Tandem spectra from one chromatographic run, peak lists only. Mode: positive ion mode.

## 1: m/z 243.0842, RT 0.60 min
peak,m/z,Height
1,81.0704,191
2,82.0657,415
3,83.0496,216
4,86.0605,248
5,90.9481,195
6,95.0496,307
7,97.0651,302
8,99.0443,374
9,109.0650,410
10,112.0870,188
11,120.9665,178
12,125.0961,215
13,127.0517,221
14,127.0753,403
15,137.0597,190
16,155.0700,195
17,165.0929,189
18,198.1486,289
19,207.1015,178
20,225.0738,216
21,226.1430,211
22,243.0871,999

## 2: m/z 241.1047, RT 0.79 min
peak,m/z,Height
1,84.9603,45
2,89.0600,75
3,95.0496,92
4,95.0859,42
5,97.0652,49
6,99.0444,82
7,107.0868,38
8,109.0650,52
9,111.0818,37
10,121.0653,41
11,123.0804,59
12,135.0808,44
13,155.0700,67
14,165.0929,59
15,179.0700,92
16,181.0493,80
17,183.0641,42
18,183.1014,48
19,195.1248,46
20,223.0951,68
21,223.1363,40
22,241.1044,999

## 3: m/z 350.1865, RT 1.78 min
peak,m/z,Height
1,85.0289,16
2,99.0446,10
3,103.0392,18
4,127.0390,30
5,139.0386,22
6,153.0546,13
7,185.0805,24
8,186.0843,15
9,187.0856,14
10,220.1113,41
11,293.1353,20
12,319.1301,11
13,350.1862,999

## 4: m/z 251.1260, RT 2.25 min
peak,m/z,Height
1,85.0653,88
2,93.0713,45
3,95.0495,53
4,99.0444,70
5,105.0702,51
6,107.0494,53
7,107.0870,44
8,109.0651,75
9,119.0858,42
10,120.0809,49
11,123.0804,68
12,133.1012,46
13,135.0803,50
14,145.1010,43
15,149.0960,42
16,173.0958,44
17,175.1114,68
18,191.1061,49
19,193.1222,44
20,206.0809,61
21,233.1166,59
22,251.1292,999

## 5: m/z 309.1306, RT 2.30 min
peak,m/z,Height
1,93.0703,110
2,95.0495,111
3,95.0859,108
4,99.0444,223
5,107.0857,122
6,109.0650,143
7,111.0807,91
8,121.1012,86
9,123.0805,205
10,125.0598,88
11,125.0961,224
12,127.1116,115
13,135.0804,110
14,149.0959,122
15,163.1116,89
16,165.0909,107
17,167.0700,111
18,189.1273,145
19,234.0861,228
20,275.2044,100
21,293.1407,130
22,309.1349,999

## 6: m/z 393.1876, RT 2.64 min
peak,m/z,Height
1,93.0703,9
2,95.0496,8
3,95.0859,7
4,97.0651,8
5,99.0444,15
6,107.0858,11
7,109.0651,13
8,119.0856,7
9,123.0805,11
10,125.0962,18
11,127.0754,7
12,127.1120,8
13,135.0803,9
14,149.0232,16
15,150.0265,9
16,153.0908,7
17,155.1065,7
18,165.0909,8
19,167.0700,7
20,177.0907,10
21,377.1994,9
22,393.1876,999

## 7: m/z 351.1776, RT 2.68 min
peak,m/z,Height
1,93.0703,424
2,95.0494,403
3,99.0444,913
4,107.0858,583
5,109.0650,637
6,121.1012,388
7,123.0804,569
8,125.0597,418
9,125.0961,574
10,133.1011,999
11,135.0804,440
12,137.0959,571
13,149.0959,471
14,165.0932,486
15,183.1012,393
16,223.1307,462
17,236.1389,546
18,251.1248,477
19,293.1776,815
20,333.1724,524
21,333.2107,485
22,335.1890,549

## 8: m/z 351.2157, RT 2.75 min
peak,m/z,Height
1,93.0703,86
2,95.0859,76
3,99.0444,164
4,107.0857,86
5,109.0651,117
6,123.0805,89
7,125.0961,113
8,133.1013,88
9,135.0803,78
10,149.0960,99
11,153.0907,78
12,167.1068,86
13,183.1019,97
14,195.1014,87
15,209.1166,88
16,236.1390,88
17,293.1780,146
18,315.1999,74
19,333.1716,85
20,333.2112,119
21,335.1884,109
22,351.2198,999

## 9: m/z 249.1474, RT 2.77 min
peak,m/z,Height
1,93.0703,224
2,99.0444,244
3,107.0859,197
4,109.0650,221
5,111.0806,176
6,123.0806,272
7,125.0962,221
8,131.0855,201
9,133.1012,263
10,135.0804,217
11,145.1012,208
12,149.0959,194
13,159.0802,274
14,163.1114,175
15,169.1221,170
16,187.0752,234
17,189.0909,179
18,189.1272,220
19,191.1056,303
20,231.1374,218
21,233.1530,205
22,249.1503,999

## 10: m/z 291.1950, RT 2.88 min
peak,m/z,Height
1,81.0704,584
2,85.0652,493
3,93.0703,578
4,95.0859,676
5,99.0444,925
6,107.0858,822
7,109.0650,806
8,119.0870,662
9,123.0440,546
10,123.0804,862
11,125.0961,713
12,127.1117,999
13,133.1011,641
14,135.0803,592
15,139.0387,638
16,145.1010,576
17,147.1167,573
18,149.0960,771
19,155.1063,550
20,163.1114,735
21,189.1272,505
22,273.1891,548

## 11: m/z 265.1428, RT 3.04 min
peak,m/z,Height
1,85.0653,169
2,93.0703,220
3,95.0496,212
4,99.0444,383
5,107.0858,197
6,109.0663,269
7,119.0856,184
8,121.0648,180
9,121.1013,169
10,123.0806,197
11,145.1011,190
12,149.0959,174
13,161.0959,192
14,167.1065,170
15,191.1062,157
16,205.1221,192
17,209.1170,185
18,231.1378,216
19,247.1323,211
20,249.1156,167
21,249.1521,274
22,265.1415,999

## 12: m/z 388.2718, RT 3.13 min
peak,m/z,Height
1,81.0704,454
2,95.0496,521
3,95.0859,431
4,99.0444,999
5,107.0858,545
6,109.0650,547
7,111.0807,472
8,121.1013,550
9,123.0807,456
10,125.0962,843
11,127.0753,396
12,143.1067,450
13,163.1116,733
14,165.0908,379
15,181.1219,464
16,183.1015,503
17,240.1955,768
18,289.1788,376
19,291.1952,454
20,307.1897,837
21,309.2054,677
22,325.2000,620

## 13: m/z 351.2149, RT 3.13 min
peak,m/z,Height
1,93.0703,27
2,95.0496,27
3,95.0859,26
4,99.0444,50
5,107.0858,34
6,109.0651,42
7,111.0809,24
8,119.0856,24
9,123.0805,37
10,125.0961,37
11,127.0755,23
12,135.0805,27
13,149.0962,32
14,153.0907,24
15,165.0909,28
16,183.1015,24
17,235.0942,24
18,251.1249,33
19,293.1764,44
20,333.2100,43
21,335.1884,22
22,351.2199,999

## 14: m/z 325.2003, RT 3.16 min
peak,m/z,Height
1,93.0703,310
2,95.0495,329
3,95.0860,317
4,97.0652,263
5,99.0444,621
6,107.0858,362
7,109.0650,432
8,119.0856,272
9,121.0650,260
10,123.0806,368
11,125.0961,436
12,133.0647,244
13,135.0804,286
14,137.0597,607
15,137.0960,257
16,153.0909,261
17,163.0752,480
18,181.0494,271
19,251.1615,650
20,289.1841,243
21,307.1952,280
22,325.2039,999

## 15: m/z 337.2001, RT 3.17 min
peak,m/z,Height
1,81.0704,26
2,93.0703,30
3,95.0496,50
4,95.0859,36
5,97.0652,28
6,99.0444,59
7,107.0857,37
8,109.0651,55
9,111.0806,37
10,119.0871,27
11,123.0805,44
12,125.0961,46
13,127.0754,26
14,133.1012,27
15,135.0803,35
16,137.0961,34
17,149.0959,35
18,153.0911,37
19,163.1116,28
20,165.0911,32
21,319.1941,43
22,337.1977,999

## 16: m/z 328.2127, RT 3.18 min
peak,m/z,Height
1,81.0704,750
2,93.0704,715
3,95.0496,490
4,95.0859,829
5,97.0651,503
6,99.0444,999
7,99.0808,609
8,107.0858,753
9,109.0651,664
10,109.1014,527
11,111.0807,580
12,121.1012,491
13,123.0805,875
14,125.0598,487
15,125.0962,799
16,127.0754,593
17,137.0597,863
18,153.0908,506
19,155.1066,566
20,167.1066,525
21,265.1433,693
22,328.2172,678

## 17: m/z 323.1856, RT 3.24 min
peak,m/z,Height
1,85.0653,227
2,93.0703,214
3,95.0495,246
4,95.0859,225
5,97.0652,215
6,99.0444,437
7,107.0494,378
8,107.0857,241
9,109.0651,320
10,111.0807,191
11,121.1012,270
12,123.0806,275
13,125.0962,202
14,131.0492,179
15,135.0804,273
16,149.0960,188
17,153.0908,240
18,163.1115,339
19,181.0493,270
20,249.1460,281
21,305.1790,202
22,323.1818,999

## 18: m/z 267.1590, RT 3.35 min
peak,m/z,Height
1,81.0704,436
2,85.0653,312
3,93.0703,364
4,95.0859,385
5,97.0652,263
6,99.0444,561
7,107.0858,392
8,109.0651,435
9,119.0857,255
10,121.1013,352
11,123.0806,374
12,125.0962,264
13,135.0804,338
14,149.0961,261
15,163.1115,251
16,167.1065,293
17,189.1299,252
18,191.1066,330
19,209.1170,401
20,231.1378,312
21,249.1519,523
22,267.1572,999

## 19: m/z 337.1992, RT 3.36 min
peak,m/z,Height
1,81.0705,67
2,93.0713,70
3,95.0495,79
4,95.0859,78
5,97.0651,55
6,99.0455,95
7,107.0858,82
8,109.0650,105
9,111.0807,61
10,119.0858,59
11,123.0806,104
12,125.0961,83
13,127.1118,58
14,133.1011,54
15,135.0804,71
16,149.0600,54
17,149.0961,64
18,153.0909,71
19,155.1087,52
20,165.0907,61
21,279.1615,81
22,337.1977,999

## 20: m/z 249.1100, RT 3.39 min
peak,m/z,Height
1,85.0653,87
2,93.0703,84
3,95.0859,60
4,99.0444,85
5,105.0701,59
6,107.0494,71
7,107.0859,67
8,109.0650,67
9,121.1012,61
10,123.0805,77
11,131.0856,52
12,133.1013,68
13,135.0804,56
14,145.1010,65
15,147.1166,54
16,149.0960,53
17,163.1116,56
18,175.1115,57
19,191.1066,70
20,231.1377,59
21,233.1531,57
22,249.1137,999

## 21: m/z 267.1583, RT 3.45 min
peak,m/z,Height
1,81.0705,433
2,85.0653,370
3,93.0703,436
4,95.0859,414
5,97.0652,388
6,99.0444,631
7,101.0601,479
8,107.0858,540
9,109.0650,367
10,111.0807,328
11,121.1013,421
12,123.0806,444
13,167.1066,302
14,181.1221,443
15,183.1016,326
16,189.1273,358
17,191.1064,400
18,209.1172,502
19,231.1379,385
20,249.1520,583
21,251.1643,313
22,267.1613,999

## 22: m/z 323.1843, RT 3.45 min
peak,m/z,Height
1,81.0704,180
2,83.0497,199
3,93.0703,194
4,95.0496,173
5,95.0859,225
6,99.0445,330
7,107.0858,242
8,109.0651,294
9,109.1014,168
10,111.0807,191
11,119.0856,163
12,123.0805,245
13,125.0962,232
14,135.0805,355
15,149.0961,205
16,151.1117,176
17,153.0907,215
18,165.0908,156
19,289.1839,176
20,305.1785,183
21,307.1891,174
22,323.1821,999

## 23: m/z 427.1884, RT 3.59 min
peak,m/z,Height
1,81.0704,475
2,83.0497,653
3,93.0703,617
4,95.0495,670
5,95.0870,558
6,97.0652,407
7,99.0445,980
8,107.0858,890
9,109.0650,999
10,111.0820,425
11,123.0441,871
12,123.0805,586
13,125.0962,876
14,127.0754,563
15,149.0960,623
16,151.0409,780
17,153.0909,440
18,165.0932,393
19,167.1064,396
20,177.0546,470
21,247.1328,515
22,275.1276,588

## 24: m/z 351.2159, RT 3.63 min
peak,m/z,Height
1,93.0703,110
2,95.0859,99
3,99.0455,223
4,101.0600,142
5,107.0857,121
6,109.0650,114
7,111.0807,90
8,123.0805,125
9,125.0597,93
10,125.0961,142
11,135.0805,94
12,147.1166,94
13,149.0960,118
14,165.0907,96
15,167.1089,89
16,183.1015,184
17,189.1274,92
18,209.1202,156
19,293.1738,150
20,315.1945,99
21,333.2050,176
22,351.2200,999

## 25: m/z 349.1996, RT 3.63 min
peak,m/z,Height
1,93.0703,37
2,95.0860,34
3,99.0444,62
4,101.0601,32
5,107.0857,39
6,109.0650,35
7,123.0806,33
8,125.0961,39
9,133.0626,31
10,135.0805,32
11,149.0960,40
12,165.0907,29
13,167.1066,27
14,175.0730,60
15,183.1014,47
16,190.0963,35
17,209.1167,34
18,233.1149,27
19,293.1742,42
20,315.1949,35
21,333.2051,60
22,349.1983,999

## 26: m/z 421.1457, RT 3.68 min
peak,m/z,Height
1,81.0704,35
2,85.0652,31
3,93.0703,42
4,95.0496,43
5,95.0858,39
6,99.0444,46
7,107.0857,46
8,109.0650,48
9,109.1015,28
10,121.1028,28
11,123.0438,43
12,123.0805,44
13,125.0962,54
14,133.1011,29
15,135.0802,27
16,137.0596,29
17,149.0981,33
18,153.0909,29
19,165.0906,29
20,167.0699,31
21,229.1467,31
22,421.1456,999

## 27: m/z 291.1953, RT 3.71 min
peak,m/z,Height
1,81.0705,739
2,93.0704,763
3,95.0860,757
4,99.0445,850
5,99.0809,674
6,105.0703,604
7,107.0858,940
8,109.0651,797
9,109.1014,620
10,119.0858,821
11,121.1014,673
12,123.0807,864
13,125.0963,684
14,127.1120,592
15,133.1013,668
16,135.0805,671
17,145.1012,627
18,147.1168,656
19,149.0961,999
20,163.1117,728
21,273.1892,627
22,275.2047,738

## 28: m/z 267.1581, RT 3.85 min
peak,m/z,Height
1,81.0704,119
2,85.0653,96
3,93.0703,118
4,95.0495,85
5,95.0859,139
6,99.0444,124
7,99.0808,81
8,107.0858,143
9,109.0650,112
10,109.1015,95
11,111.0807,101
12,119.0857,81
13,121.1013,115
14,123.0806,117
15,125.0961,95
16,139.1116,81
17,149.0960,83
18,149.1324,86
19,209.1170,131
20,231.1378,88
21,249.1521,128
22,267.1563,999

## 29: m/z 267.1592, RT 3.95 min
peak,m/z,Height
1,81.0705,258
2,85.0653,230
3,93.0703,263
4,95.0495,149
5,95.0860,283
6,97.0652,156
7,99.0444,310
8,99.0808,178
9,107.0858,249
10,109.0651,244
11,109.1015,160
12,111.0806,215
13,121.1013,226
14,123.0806,242
15,125.0962,175
16,145.1012,148
17,149.0961,168
18,191.1065,227
19,209.1174,336
20,231.1377,284
21,249.1519,331
22,267.1567,999

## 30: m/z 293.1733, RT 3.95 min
peak,m/z,Height
1,81.0704,249
2,93.0704,257
3,95.0860,311
4,99.0445,390
5,99.0808,298
6,105.0703,243
7,107.0859,392
8,109.0652,244
9,109.1015,250
10,119.0857,261
11,121.1013,210
12,123.0806,310
13,125.0599,189
14,125.0962,210
15,127.1119,204
16,133.1012,277
17,147.1168,242
18,149.0961,280
19,151.1117,202
20,275.1678,214
21,275.2047,265
22,293.1770,999

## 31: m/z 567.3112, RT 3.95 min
peak,m/z,Height
1,81.0706,519
2,83.0496,534
3,93.0703,621
4,95.0495,794
5,95.0860,596
6,99.0446,882
7,107.0859,940
8,109.0650,721
9,121.0651,509
10,123.0439,674
11,123.0807,803
12,125.0962,999
13,135.0820,572
14,137.0598,817
15,149.0961,592
16,151.0745,497
17,165.0902,632
18,167.0699,642
19,184.0731,996
20,251.1253,881
21,265.1416,528
22,351.1796,699

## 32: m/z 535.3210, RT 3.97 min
peak,m/z,Height
1,93.0703,27
2,95.0495,24
3,95.0860,26
4,99.0444,32
5,107.0859,38
6,109.0650,31
7,119.0857,26
8,123.0806,31
9,125.0962,50
10,133.1011,24
11,137.0596,41
12,149.0960,29
13,165.0904,27
14,251.1252,33
15,291.1594,24
16,309.1667,56
17,335.1828,41
18,379.2083,38
19,419.2426,56
20,477.2856,45
21,517.3181,52
22,535.3285,999

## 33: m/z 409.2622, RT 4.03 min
peak,m/z,Height
1,81.0705,195
2,83.0497,209
3,85.0653,229
4,93.0704,266
5,95.0496,245
6,95.0860,262
7,99.0444,418
8,107.0858,376
9,109.0651,339
10,109.1015,200
11,119.0857,197
12,121.1013,210
13,123.0806,329
14,125.0962,379
15,127.0755,190
16,127.1117,238
17,133.1013,204
18,149.0961,247
19,163.1117,197
20,165.0909,193
21,205.1251,206
22,409.2631,999

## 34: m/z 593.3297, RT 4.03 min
peak,m/z,Height
1,81.0705,475
2,93.0703,476
3,95.0496,494
4,95.0860,537
5,97.1017,447
6,99.0445,458
7,107.0859,658
8,109.0652,508
9,111.0806,363
10,119.0859,362
11,121.1015,357
12,123.0805,473
13,125.0962,999
14,135.0805,387
15,167.0704,718
16,189.1144,368
17,193.1213,357
18,227.1272,635
19,377.1935,392
20,379.2096,796
21,477.2547,400
22,479.2610,384

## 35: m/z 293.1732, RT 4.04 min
peak,m/z,Height
1,81.0704,415
2,93.0703,488
3,95.0859,595
4,99.0444,570
5,99.0808,463
6,105.0701,330
7,107.0858,615
8,109.0650,464
9,109.1014,416
10,119.0857,367
11,121.1012,358
12,123.0805,458
13,125.0962,348
14,127.1118,502
15,133.1012,413
16,147.1166,392
17,149.0960,539
18,155.1086,347
19,209.1203,393
20,275.1684,355
21,275.2049,370
22,293.1776,999

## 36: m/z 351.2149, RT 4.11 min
peak,m/z,Height
1,81.0704,29
2,85.0653,23
3,93.0703,36
4,95.0495,27
5,95.0859,40
6,99.0444,36
7,107.0858,41
8,109.0650,34
9,109.1014,27
10,111.0807,24
11,119.0856,26
12,121.1013,21
13,123.0806,28
14,125.0962,31
15,133.1010,21
16,135.0804,23
17,149.0959,21
18,163.1116,21
19,165.0911,20
20,167.1065,22
21,333.2101,35
22,351.2139,999

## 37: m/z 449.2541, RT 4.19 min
peak,m/z,Height
1,81.0705,90
2,93.0703,93
3,95.0860,101
4,99.0444,118
5,107.0859,112
6,109.0650,91
7,109.1014,83
8,111.0806,81
9,121.1012,78
10,123.0806,121
11,125.0961,152
12,133.1011,80
13,137.0596,135
14,149.0960,88
15,165.0907,91
16,191.1048,93
17,193.1201,176
18,227.1267,108
19,249.1462,80
20,333.0938,196
21,351.2198,122
22,449.2579,999

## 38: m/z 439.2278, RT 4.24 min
peak,m/z,Height
1,81.0704,722
2,83.0861,647
3,93.0703,737
4,95.0495,697
5,95.0859,999
6,99.0444,732
7,107.0858,848
8,109.0651,557
9,109.1013,524
10,111.0806,563
11,119.0858,485
12,123.0805,700
13,125.0962,885
14,133.1012,632
15,135.1170,466
16,149.0960,762
17,153.0910,475
18,163.1115,652
19,211.0941,752
20,213.1118,751
21,227.1268,887
22,251.1256,494

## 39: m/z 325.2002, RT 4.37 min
peak,m/z,Height
1,81.0704,901
2,83.0497,544
3,93.0703,810
4,95.0859,999
5,99.0444,752
6,99.0809,763
7,107.0857,960
8,109.0650,725
9,109.1013,667
10,119.0856,597
11,121.1012,530
12,123.0807,540
13,125.0961,600
14,135.0804,634
15,137.0597,545
16,137.0959,577
17,153.0908,542
18,154.1224,764
19,163.1115,547
20,289.1836,610
21,307.1948,694
22,325.2040,689

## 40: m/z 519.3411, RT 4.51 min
peak,m/z,Height
1,81.0704,72
2,83.0497,42
3,93.0703,64
4,95.0496,46
5,95.0860,73
6,97.0651,49
7,97.1015,49
8,99.0445,70
9,107.0858,104
10,109.0650,59
11,109.1016,56
12,111.0806,49
13,121.1014,55
14,123.0805,58
15,125.0962,120
16,133.1013,58
17,145.1011,45
18,149.0958,64
19,151.1118,40
20,163.1114,48
21,461.2922,67
22,519.3371,999

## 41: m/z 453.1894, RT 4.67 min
peak,m/z,Height
1,81.0704,257
2,93.0703,194
3,95.0496,138
4,95.0860,224
5,97.0651,115
6,99.0444,204
7,107.0858,212
8,109.0650,144
9,109.1015,238
10,111.0807,119
11,119.0857,122
12,121.1012,139
13,123.0806,158
14,123.1169,146
15,125.0961,208
16,133.1013,166
17,135.0805,121
18,147.1170,110
19,149.0961,119
20,151.1117,113
21,163.1112,131
22,453.1891,999

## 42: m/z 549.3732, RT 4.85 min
peak,m/z,Height
1,81.0704,68
2,93.0702,72
3,95.0497,51
4,95.0860,81
5,97.1013,47
6,99.0445,59
7,107.0858,87
8,109.0651,53
9,109.1015,52
10,111.0806,49
11,119.0858,46
12,121.1012,59
13,123.0805,70
14,125.0962,103
15,133.1013,51
16,135.0805,43
17,153.0907,48
18,165.0905,44
19,191.1053,60
20,193.1208,62
21,227.1268,48
22,549.3715,999

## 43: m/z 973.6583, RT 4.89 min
peak,m/z,Height
1,268.2631,999
2,269.2663,186
3,371.3262,121
4,372.3293,31

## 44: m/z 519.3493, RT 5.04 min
peak,m/z,Height
1,86.0968,22
2,124.9999,12
3,184.0731,232
4,185.0766,8
5,519.3499,999

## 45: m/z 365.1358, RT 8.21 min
peak,m/z,Height
1,90.9770,999
2,220.9377,81
3,315.8899,100

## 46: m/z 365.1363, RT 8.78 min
peak,m/z,Height
1,81.7200,136
2,89.8150,133
3,90.9774,999
4,97.6968,141
5,105.4915,176
6,149.5047,139
7,162.7008,138

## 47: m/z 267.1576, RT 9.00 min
peak,m/z,Height
1,81.0708,71
2,89.0611,40
3,95.0867,55
4,97.1022,40
5,99.0450,127
6,109.0659,61
7,123.0813,53
8,131.0864,62
9,149.0980,45
10,173.0974,47
11,197.0153,45
12,209.1204,214
13,215.9729,43
14,216.8907,442
15,221.1559,46
16,231.1395,54
17,234.9052,290
18,244.8853,642
19,245.8898,86
20,249.1508,147
21,262.1229,42
22,267.1609,999

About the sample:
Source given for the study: drinking fountain
Mass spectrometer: Q Exactive
Preparation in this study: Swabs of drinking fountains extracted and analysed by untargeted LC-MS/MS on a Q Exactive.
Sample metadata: setting: public drinking fountain; material: drinking fountain swab
Study: Wide MS Course Human Habitat Group 5
Keywords: Metabolomics, Meta-metabolimcs
